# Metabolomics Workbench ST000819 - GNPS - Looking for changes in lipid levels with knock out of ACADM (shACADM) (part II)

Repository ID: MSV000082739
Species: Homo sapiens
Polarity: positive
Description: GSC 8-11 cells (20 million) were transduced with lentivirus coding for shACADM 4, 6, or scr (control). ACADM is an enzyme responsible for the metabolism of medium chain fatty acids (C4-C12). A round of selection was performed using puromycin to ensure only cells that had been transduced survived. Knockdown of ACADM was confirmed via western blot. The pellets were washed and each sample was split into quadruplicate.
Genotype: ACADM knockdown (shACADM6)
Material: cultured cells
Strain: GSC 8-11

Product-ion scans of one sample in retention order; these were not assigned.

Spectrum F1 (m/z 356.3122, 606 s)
74.0983 (6)
88.1133 (100)
102.1293 (24)
121.0619 (5)
161.0927 (5)
165.0959 (9)
167.0712 (5)
227.1224 (6)
227.1321 (11)
237.0814 (6)
242.9193 (6)
249.1888 (17)
253.1452 (7)
279.1371 (5)
304.3142 (6)
321.1743 (5)
321.2945 (7)
322.3165 (24)
339.2018 (19)
339.2186 (19)
339.2529 (19)
339.3277 (17)
339.3458 (58)
356.3167 (62)

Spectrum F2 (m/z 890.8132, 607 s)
59.0662 (1)
88.1131 (13)
579.5338 (2)
873.7505 (1)
887.9546 (1)
890.8073 (100)

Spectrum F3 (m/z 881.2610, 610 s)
575.7847 (4)
576.7975 (7)
576.8167 (4)
577.8115 (21)
578.8143 (11)
579.8191 (10)
580.8296 (7)
581.8354 (5)
582.8558 (1)
608.8358 (1)
608.8633 (9)
609.8558 (7)
609.8732 (2)
610.8647 (4)
611.8810 (6)
612.8897 (3)
613.8754 (1)
877.6928 (1)
877.7225 (4)
878.4080 (1)
881.2632 (100)

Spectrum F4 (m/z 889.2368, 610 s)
59.0629 (3)
582.8234 (2)
582.8524 (1)
583.8500 (3)
584.8201 (1)
584.8392 (1)
584.8551 (1)
615.8953 (2)
632.8509 (1)
889.2380 (100)

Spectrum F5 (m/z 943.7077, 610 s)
88.1135 (15)
89.1165 (2)
877.7141 (1)
940.8135 (1)
943.7134 (100)

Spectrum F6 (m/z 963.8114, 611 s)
59.0636 (4)
878.7283 (11)
903.7363 (1)
963.8124 (100)

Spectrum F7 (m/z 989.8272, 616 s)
59.0639 (3)
801.6930 (1)
827.7048 (1)
828.7044 (2)
853.7090 (1)
904.7385 (11)
916.9124 (1)
929.7177 (9)
945.7291 (1)
953.7647 (1)
989.8245 (100)

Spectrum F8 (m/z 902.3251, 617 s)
596.8558 (3)
597.8634 (44)
598.8665 (4)
613.8900 (23)
614.8945 (2)
902.3232 (100)

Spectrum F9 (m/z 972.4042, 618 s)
88.0797 (1)
88.1133 (8)
623.2836 (1)
627.5138 (2)
627.5386 (2)
671.4940 (3)
829.6927 (2)
847.5492 (4)
853.7181 (3)
854.6978 (2)
854.7184 (1)
903.7371 (5)
907.6555 (1)
937.6995 (6)
972.3972 (100)

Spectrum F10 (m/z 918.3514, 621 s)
611.9059 (6)
612.8837 (35)
613.8892 (100)
614.8975 (35)
615.5223 (5)
615.8951 (9)
915.4062 (4)
918.3481 (92)

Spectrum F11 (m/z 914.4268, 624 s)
608.8600 (13)
609.8648 (94)
610.8716 (100)
611.8770 (87)
612.8839 (56)
613.8904 (26)

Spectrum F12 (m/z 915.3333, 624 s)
609.8676 (9)
610.8721 (57)
611.8785 (58)
612.8850 (45)
613.8919 (21)
614.8951 (3)
915.3309 (100)

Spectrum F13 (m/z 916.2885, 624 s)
610.8724 (20)
611.8773 (100)
612.8839 (97)
613.8897 (57)
614.8955 (9)

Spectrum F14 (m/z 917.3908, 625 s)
611.8790 (26)
612.8834 (100)
613.8898 (76)
614.8962 (19)

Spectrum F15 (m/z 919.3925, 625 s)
612.8858 (11)
613.8893 (75)
614.8928 (100)
615.9001 (17)

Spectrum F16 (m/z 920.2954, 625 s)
613.8922 (38)
614.8948 (88)
615.8975 (100)
616.8997 (6)

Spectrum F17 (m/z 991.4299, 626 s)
59.0643 (1)
88.1141 (9)
89.1179 (3)
905.7546 (2)
906.7623 (26)
922.3042 (2)
923.3008 (2)
931.7566 (5)
931.7955 (1)
933.7578 (2)
947.7792 (1)
991.4331 (100)

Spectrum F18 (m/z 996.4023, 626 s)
88.1144 (2)
100.1131 (4)
102.1291 (9)
601.5081 (1)
914.2251 (7)
996.4062 (100)

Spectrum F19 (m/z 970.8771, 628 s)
59.0625 (1)
88.1134 (11)
579.5358 (2)
621.3028 (1)
845.5431 (2)
863.5684 (1)
875.5865 (1)
905.6351 (1)
935.6790 (1)
967.7004 (1)
970.8701 (100)

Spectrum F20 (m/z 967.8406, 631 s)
59.0628 (5)
882.7590 (17)
885.7422 (1)
907.7283 (2)
931.7300 (1)
967.8387 (100)

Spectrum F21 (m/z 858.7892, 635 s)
315.2673 (1)
509.4906 (17)
535.5069 (12)
537.5217 (13)
559.5066 (6)
561.5209 (4)
563.5377 (13)
571.4750 (2)
573.4874 (4)
575.5024 (7)
585.5226 (23)
587.5360 (21)
589.5539 (9)
599.4995 (10)
600.5139 (2)
601.5134 (4)
613.5527 (13)
823.7529 (1)
841.7645 (25)
858.7842 (100)

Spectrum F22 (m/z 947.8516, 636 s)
88.1136 (100)
89.1159 (13)
610.8742 (14)
611.8743 (25)
612.8845 (22)
613.8839 (7)
642.9309 (31)
643.9380 (45)
644.9387 (43)
645.9528 (12)
676.5188 (5)
881.7618 (5)
889.7619 (5)

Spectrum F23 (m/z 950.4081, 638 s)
612.8882 (2)
613.8916 (21)
614.8984 (2)
644.9428 (4)
645.9478 (40)
646.9517 (4)
950.4102 (100)

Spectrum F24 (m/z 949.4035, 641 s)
88.1123 (3)
612.8818 (9)
613.8890 (8)
643.9418 (2)
644.9436 (26)
645.9541 (15)
646.9516 (2)
651.5287 (1)
883.7715 (2)
891.7646 (3)
933.7873 (6)
949.4056 (100)

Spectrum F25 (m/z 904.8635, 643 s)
577.5196 (61)
603.5358 (56)
605.5504 (100)
631.5672 (53)
887.8104 (8)

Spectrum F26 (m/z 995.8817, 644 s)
59.0637 (3)
133.9807 (1)
910.7922 (22)
935.7203 (2)
935.7570 (3)
951.7739 (1)
978.8403 (1)
995.8757 (100)

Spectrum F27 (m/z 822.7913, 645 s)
523.5065 (31)
535.5032 (16)
537.5223 (20)
549.5212 (95)
551.5401 (33)
563.5352 (52)
577.5543 (26)
805.7586 (28)
822.7852 (100)

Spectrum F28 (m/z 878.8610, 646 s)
549.4860 (9)
551.5030 (15)
577.5166 (100)
579.5319 (95)
605.5478 (91)
607.5647 (22)
633.5802 (6)
861.7870 (5)

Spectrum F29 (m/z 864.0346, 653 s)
537.5237 (4)
538.5254 (7)
563.5397 (44)
564.5433 (86)
566.5568 (7)
577.5187 (8)
578.5233 (16)
589.5553 (44)
590.5594 (100)
591.5711 (8)
592.5740 (19)
604.5402 (9)
618.5873 (5)
846.7980 (30)

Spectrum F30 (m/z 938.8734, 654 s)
88.1128 (11)
313.2527 (5)
563.5375 (38)
565.5533 (20)
587.5388 (8)
589.5549 (22)
591.5701 (92)
611.5396 (7)
613.5500 (5)
615.5677 (9)
617.5826 (13)
637.5546 (6)
639.5701 (52)
641.5865 (8)
651.5336 (22)
652.5369 (5)
653.5433 (13)
655.5615 (40)
665.5868 (13)
667.6005 (8)
679.5629 (11)
681.5815 (5)
921.8259 (100)
